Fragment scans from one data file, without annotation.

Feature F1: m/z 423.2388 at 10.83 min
strong (>30%): 321.1707 423.2390
medium (5-30%): 129.0037 159.0508 179.0866 303.1602
weak (<5%): 141.0710 157.0352 195.0815 337.1289
